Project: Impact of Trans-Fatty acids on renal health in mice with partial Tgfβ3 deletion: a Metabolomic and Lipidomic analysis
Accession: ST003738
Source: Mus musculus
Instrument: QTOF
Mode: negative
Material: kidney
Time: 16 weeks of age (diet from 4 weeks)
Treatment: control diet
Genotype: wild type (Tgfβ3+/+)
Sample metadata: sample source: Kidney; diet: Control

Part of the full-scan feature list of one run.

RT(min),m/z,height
0.40,239.017,9.5e2
0.48,230.988,1.0e3
0.56,337.206,1.1e3
0.63,144.943,3.2e3
0.63,159.981,3.2e3
0.63,130.888,2.6e3
0.63,322.882,2.1e3
0.63,334.864,2.0e3
0.63,340.854,2.0e3
0.63,290.799,1.9e3
0.63,305.861,1.9e3
0.63,215.866,1.9e3
0.63,288.937,1.7e3
0.63,70.999,1.7e3
0.63,275.906,1.6e3
0.63,522.770,1.5e3
0.63,455.790,1.5e3
0.63,421.838,1.5e3
0.63,466.820,1.3e3
0.63,171.875,1.2e3
0.63,353.855,1.2e3
0.63,278.905,1.2e3
0.63,56.964,1.0e3
0.63,439.812,1.0e3
0.63,127.885,9.8e2
0.63,306.861,9.8e2
0.63,293.878,9.5e2
0.65,188.934,2.5e3
0.65,472.832,1.7e3
0.65,207.976,1.3e3
0.65,56.943,1.1e3
0.65,404.848,1.1e3
0.65,456.009,9.7e2
0.65,222.974,9.3e2
0.66,520.910,3.0e3
0.66,104.929,3.0e3
0.66,226.966,2.4e3
0.66,297.901,1.7e3
0.66,148.917,1.7e3
0.71,95.935,3.1e3
0.71,394.054,2.1e3
0.71,243.958,2.1e3
0.71,321.132,1.7e3
0.71,346.971,1.3e3
0.71,117.020,1.2e3
0.73,166.866,3.2e3
0.73,379.085,3.0e3
0.73,133.015,3.0e3
0.73,336.062,2.9e3
0.73,391.948,2.9e3
0.73,418.029,2.8e3
0.73,426.933,2.8e3
0.73,115.004,2.7e3
0.73,108.902,2.6e3
0.73,99.009,2.5e3
0.73,428.930,2.5e3
0.73,150.043,2.5e3
0.73,71.014,2.3e3
0.73,253.051,2.2e3
0.73,523.042,2.1e3
0.73,356.009,1.9e3
0.73,208.985,1.8e3
0.73,393.944,1.8e3
0.73,110.900,1.8e3
0.73,219.928,1.7e3
0.73,79.958,1.6e3
0.73,294.041,1.6e3
0.73,129.020,1.6e3
0.73,177.041,1.5e3
0.73,394.949,1.4e3
0.73,958.972,1.4e3
0.73,377.020,1.3e3
0.73,343.004,1.2e3
0.73,116.036,1.1e3
0.74,101.025,2.9e3
0.74,144.873,2.8e3
0.74,291.903,2.8e3
0.74,507.069,2.8e3
0.74,142.876,2.8e3
0.74,203.800,2.8e3
0.74,485.086,2.6e3
0.74,249.879,2.5e3
0.74,436.008,2.3e3
0.74,146.082,2.2e3
0.74,147.030,2.0e3
0.74,347.993,1.8e3
0.74,403.150,1.6e3
0.74,347.861,1.4e3
0.74,324.094,1.4e3
0.74,580.972,1.3e3
0.74,332.995,1.2e3
0.74,434.002,1.2e3
0.74,529.103,1.0e3
0.74,295.003,1.0e3
0.74,333.058,9.3e2
0.76,294.069,2.9e3
0.76,171.007,2.8e3
0.76,181.838,2.7e3
0.76,311.885,2.3e3
0.76,148.008,1.6e3
